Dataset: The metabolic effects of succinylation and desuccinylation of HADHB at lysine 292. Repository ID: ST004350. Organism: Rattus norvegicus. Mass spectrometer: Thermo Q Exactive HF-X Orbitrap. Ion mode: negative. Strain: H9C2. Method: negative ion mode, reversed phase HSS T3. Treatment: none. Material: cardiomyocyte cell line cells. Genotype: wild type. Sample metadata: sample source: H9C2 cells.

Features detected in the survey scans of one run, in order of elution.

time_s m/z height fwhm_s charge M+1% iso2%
20 92.010 6.2e5 29 - - -
22 83.024 4.6e6 6 - - -
23 128.045 4.7e5 11 - - -
25 89.995 8.9e5 27 - - -
25 90.019 5.0e5 26 - - -
26 85.003 1.3e6 20 - - -
26 107.024 5.7e5 21 - - -
28 83.024 5.0e6 12 1 5 -
28 91.003 4.7e5 20 - - -
29 187.133 4.8e5 12 - - -
32 119.039 6.7e5 5 - - -
33 115.050 4.7e5 29 - - -
35 83.024 4.5e6 6 - - -
35 201.024 1.5e6 4 - - -
36 178.963 7.8e5 4 - - -
37 171.027 4.0e6 5 - - -
37 314.979 2.3e6 4 - - -
37 157.011 1.3e6 5 - - -
37 143.990 1.2e6 3 - - -
37 154.995 1.2e6 4 - - -
38 362.980 4.6e6 4 - - -
38 478.985 4.1e6 3 - - -
38 280.978 3.5e6 5 - - -
38 444.983 3.1e6 4 - - -
38 526.988 3.0e6 4 - - -
38 417.037 1.3e6 3 - - -
38 756.040 2.6e6 3 - - -
38 537.018 1.7e6 3 - - -
38 155.032 1.3e6 4 - - -
39 320.996 6.3e6 4 - - -
39 838.048 5.0e6 3 - - -
39 813.017 4.8e6 3 - - -
39 895.016 4.1e6 2 - - -
39 145.097 3.7e6 4 - - -
39 79.448 2.7e6 3 - - -
39 238.994 2.0e6 4 - - -
39 455.014 2.0e6 3 - - -
39 76.255 2.0e6 4 - - -
39 96.755 1.9e6 4 - - -
39 158.938 1.7e6 4 - - -
39 88.560 1.5e6 3 - - -
39 619.021 1.5e6 4 - - -
39 96.759 9.4e5 3 - - -
40 127.995 2.1e6 4 - - -
41 404.999 3.6e6 2 - - -
41 227.101 3.2e6 4 - - -
41 154.061 2.7e6 5 - - -
42 198.975 5.7e6 4 - - -
43 296.822 5.3e6 2 - - -
44 600.593 3.8e6 5 - - -
44 457.683 2.3e6 4 - - -
44 414.734 2.2e6 13 - - -
44 378.742 1.7e6 4 - - -
44 405.717 1.6e6 7 - - -
45 228.812 6.1e6 6 - - -
45 332.749 5.4e6 7 - - -
45 168.857 5.1e6 13 - - -
45 346.728 5.0e6 4 - - -
45 398.695 4.8e6 4 - - -
45 513.649 4.8e6 5 - - -
45 404.684 4.4e6 6 - - -
45 495.652 4.4e6 7 - - -
45 510.620 3.9e6 5 - - -
45 790.428 3.8e6 4 - - -
45 678.512 3.8e6 12 - - -
45 662.540 3.6e6 4 - - -
45 814.386 3.6e6 4 - - -
45 636.520 3.3e6 6 - - -
45 522.600 3.0e6 4 - - -
45 568.578 2.9e6 4 - - -
45 492.656 2.8e6 6 - - -
45 661.543 2.8e6 5 - - -
45 639.548 2.7e6 11 - - -
45 692.480 2.6e6 4 - - -
45 406.684 2.5e6 4 - - -
45 727.490 2.4e6 4 - - -
45 734.470 2.4e6 6 - - -
45 512.650 2.1e6 3 - - -
45 348.724 1.9e6 4 - - -
45 299.880 1.7e6 6 - - -
45 518.646 1.5e6 4 - - -
46 520.605 6.4e6 5 - - -
46 274.792 6.3e6 7 - - -
46 156.877 6.2e6 10 - - -
46 484.668 6.1e6 7 - - -
46 166.860 6.1e6 7 - - -
46 544.624 6.0e6 13 1 52 -
46 556.594 5.3e6 5 - - -
46 566.582 5.3e6 5 - - -
46 390.710 5.2e6 6 - - -
46 485.665 4.9e6 16 - - -
46 580.558 4.7e6 4 - - -
46 428.705 4.7e6 8 - - -
46 515.642 4.6e6 5 - - -
46 399.726 4.4e6 13 - - -
46 487.664 4.4e6 6 1 50 -
46 427.706 4.2e6 6 - - -
46 616.547 4.2e6 4 - - -
46 404.732 4.0e6 6 - - -
46 622.541 4.0e6 5 - - -
46 508.625 3.7e6 7 - - -
46 206.001 3.6e6 12 - - -
46 464.641 2.9e6 5 - - -
46 116.928 2.6e6 5 - - -
46 450.664 2.5e6 12 - - -
46 170.854 2.5e6 13 - - -
46 355.004 2.3e6 4 - - -
46 566.625 2.3e6 4 - - -
46 239.924 2.2e6 16 - - -
46 612.565 2.2e6 10 - - -
46 410.965 2.1e6 4 - - -
46 406.734 2.0e6 20 - - -
46 456.686 2.0e6 13 - - -
46 238.094 1.9e6 5 - - -
46 472.656 1.9e6 4 - - -
46 300.748 1.9e6 4 - - -
46 357.838 1.8e6 9 - - -
46 624.538 1.7e6 4 - - -
46 521.639 1.2e6 5 - - -
46 506.672 6.3e6 8 - - -
46 446.716 4.7e6 5 - - -
46 800.412 4.4e6 4 - - -
46 392.754 4.1e6 12 - - -
46 216.036 4.0e6 5 - - -
46 420.108 3.8e6 4 - - -
46 369.748 3.3e6 13 - - -
46 581.590 3.2e6 13 - - -
46 456.654 3.1e6 13 - - -
46 551.611 3.0e6 7 - - -
46 648.523 2.7e6 4 - - -
46 402.737 2.7e6 7 - - -
46 552.614 2.6e6 4 - - -
46 760.484 2.4e6 5 - - -
46 400.721 2.3e6 12 - - -
46 429.704 2.3e6 6 - - -
46 288.816 2.3e6 8 - - -
46 396.732 2.2e6 13 - - -
46 572.565 1.9e6 4 - - -
46 562.635 1.8e6 5 - - -
46 230.810 1.8e6 4 - - -
46 407.714 1.5e6 7 - - -
46 462.691 1.3e6 12 - - -
47 386.015 4.5e6 3 - - -
47 368.753 4.5e6 14 - - -
47 139.984 4.4e6 3 - - -
47 199.036 3.8e6 3 - - -
47 346.773 3.4e6 7 - - -
47 455.687 3.3e6 4 - - -
47 603.584 2.6e6 12 - - -
47 344.778 2.6e6 13 - - -
47 571.610 2.5e6 12 - - -
47 392.800 2.3e6 9 - - -
47 334.795 2.2e6 23 - - -
47 470.921 2.0e6 4 - - -
47 802.408 1.8e6 6 - - -
47 366.756 1.8e6 10 - - -
47 341.903 1.5e6 5 - - -
47 241.921 1.5e6 3 - - -
48 328.059 5.7e6 4 - - -
48 133.013 5.6e6 3 - - -
48 279.039 3.7e6 4 - - -
48 112.895 3.5e6 10 - - -
48 564.632 2.8e6 13 - - -
48 187.990 2.7e6 4 - - -
48 283.944 2.4e6 7 - - -
48 689.516 2.1e6 5 - - -
48 450.759 1.7e6 9 - - -
48 174.030 1.6e6 4 - - -
48 348.771 1.5e6 11 - - -
48 464.688 1.5e6 6 - - -
48 276.884 1.4e6 7 - - -
49 410.761 5.7e6 12 - - -
49 464.721 5.6e6 13 - - -
49 602.589 4.8e6 13 - - -
49 354.800 3.9e6 10 - - -
49 598.608 3.8e6 14 - - -
49 522.683 3.3e6 10 - - -
49 641.550 2.5e6 11 - - -
49 128.040 1.6e6 16 - - -
49 318.935 1.4e6 4 - - -
49 490.765 5.7e6 7 - - -
49 492.760 5.4e6 6 - - -
49 550.719 4.4e6 6 - - -
49 117.975 4.2e6 11 - - -
49 434.804 3.8e6 4 - - -
49 310.817 2.8e6 15 - - -
49 332.863 2.7e6 4 - - -
49 204.941 2.5e6 5 - - -
49 566.683 2.4e6 9 - - -
49 426.737 2.0e6 6 - - -
49 308.800 1.9e6 5 - - -
49 296.886 1.8e6 9 - - -
49 320.859 1.6e6 3 - - -
49 322.856 1.5e6 4 - - -
50 308.818 6.4e6 10 - - -
50 338.936 5.1e6 4 - - -
50 296.838 4.5e6 11 - - -
50 606.684 4.1e6 10 - - -
50 488.766 4.1e6 10 - - -
50 171.027 4.1e6 4 - - -
